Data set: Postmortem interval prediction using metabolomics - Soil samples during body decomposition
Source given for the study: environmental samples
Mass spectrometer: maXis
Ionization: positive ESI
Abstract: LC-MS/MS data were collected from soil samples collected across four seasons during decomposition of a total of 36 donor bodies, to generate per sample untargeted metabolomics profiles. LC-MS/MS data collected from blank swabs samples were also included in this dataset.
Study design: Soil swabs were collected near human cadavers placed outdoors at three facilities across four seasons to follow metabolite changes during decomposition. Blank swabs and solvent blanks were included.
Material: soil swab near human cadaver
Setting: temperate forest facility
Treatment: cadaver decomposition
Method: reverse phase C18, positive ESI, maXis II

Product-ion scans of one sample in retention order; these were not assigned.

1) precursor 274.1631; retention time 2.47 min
mass=83.042;height=219
mass=105.038;height=193
mass=142.051;height=355
mass=160.059;height=999
mass=209.074;height=245
mass=216.146;height=222
mass=226.181;height=306
mass=227.026;height=222
mass=251.071;height=191
mass=254.161;height=248
mass=255.122;height=361
mass=258.130;height=199
mass=272.158;height=237
mass=272.184;height=237

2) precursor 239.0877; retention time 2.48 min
mass=95.052;height=50
mass=105.037;height=55
mass=130.115;height=81
mass=163.068;height=113
mass=163.117;height=72
mass=168.140;height=46
mass=179.106;height=63
mass=181.073;height=62
mass=181.125;height=67
mass=193.048;height=73
mass=205.118;height=58
mass=223.092;height=59
mass=234.068;height=37
mass=239.087;height=999

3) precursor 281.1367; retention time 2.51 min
mass=105.032;height=250
mass=127.045;height=303
mass=167.082;height=292
mass=177.162;height=324
mass=181.108;height=340
mass=204.038;height=377
mass=209.181;height=276
mass=224.161;height=324
mass=229.128;height=260
mass=236.926;height=255
mass=263.138;height=255
mass=265.142;height=999
mass=279.141;height=266
mass=279.196;height=271

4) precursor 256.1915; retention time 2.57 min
mass=111.060;height=33
mass=161.130;height=32
mass=167.102;height=40
mass=168.026;height=33
mass=169.070;height=29
mass=196.169;height=264
mass=197.174;height=63
mass=219.108;height=33
mass=221.116;height=27
mass=222.093;height=36
mass=223.175;height=27
mass=237.128;height=30
mass=238.253;height=38
mass=256.190;height=999

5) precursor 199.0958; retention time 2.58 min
mass=93.069;height=437
mass=103.055;height=385
mass=105.074;height=999
mass=107.082;height=572
mass=122.048;height=656
mass=125.093;height=645
mass=134.106;height=552
mass=145.915;height=552
mass=150.096;height=718
mass=167.104;height=406
mass=175.037;height=385
mass=181.075;height=697
mass=181.128;height=562
mass=183.061;height=468

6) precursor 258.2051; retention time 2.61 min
mass=180.145;height=27
mass=180.174;height=150
mass=181.173;height=26
mass=198.127;height=10
mass=198.153;height=17
mass=198.185;height=126
mass=198.227;height=11
mass=199.180;height=17
mass=231.038;height=23
mass=237.064;height=11
mass=239.082;height=19
mass=240.123;height=12
mass=240.192;height=169
mass=258.206;height=999

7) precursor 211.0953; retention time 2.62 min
mass=105.018;height=342
mass=105.036;height=325
mass=106.041;height=146
mass=139.103;height=116
mass=147.078;height=161
mass=148.908;height=151
mass=149.057;height=941
mass=150.037;height=128
mass=154.103;height=128
mass=167.066;height=148
mass=175.116;height=206
mass=179.073;height=211
mass=193.123;height=279
mass=211.094;height=999

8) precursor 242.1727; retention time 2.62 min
mass=99.047;height=490
mass=107.090;height=291
mass=123.082;height=315
mass=128.074;height=296
mass=143.109;height=330
mass=146.061;height=354
mass=163.040;height=407
mass=183.031;height=344
mass=187.076;height=403
mass=189.087;height=359
mass=207.137;height=286
mass=225.092;height=330
mass=225.144;height=451
mass=242.176;height=999

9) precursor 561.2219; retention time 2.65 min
mass=167.057;height=179
mass=167.069;height=145
mass=231.060;height=478
mass=246.074;height=129
mass=249.067;height=516
mass=255.104;height=136
mass=268.081;height=129
mass=323.150;height=170
mass=337.103;height=670
mass=338.098;height=159
mass=355.188;height=154
mass=387.081;height=251
mass=387.135;height=999
mass=405.149;height=205

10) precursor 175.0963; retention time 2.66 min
mass=114.127;height=140
mass=123.858;height=164
mass=130.102;height=120
mass=156.102;height=229
mass=157.085;height=152
mass=175.099;height=999

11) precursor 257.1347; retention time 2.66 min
mass=83.050;height=87
mass=89.062;height=99
mass=180.140;height=93
mass=181.156;height=129
mass=187.080;height=107
mass=195.111;height=90
mass=198.177;height=454
mass=231.052;height=106
mass=233.071;height=118
mass=234.205;height=98
mass=240.206;height=143
mass=241.100;height=95
mass=255.057;height=95
mass=257.132;height=999

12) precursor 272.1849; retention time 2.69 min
mass=84.066;height=110
mass=109.055;height=126
mass=163.074;height=103
mass=168.138;height=162
mass=212.163;height=115
mass=213.170;height=170
mass=214.182;height=114
mass=218.124;height=100
mass=219.143;height=111
mass=231.047;height=108
mass=238.087;height=123
mass=254.084;height=107
mass=255.123;height=160
mass=272.186;height=999
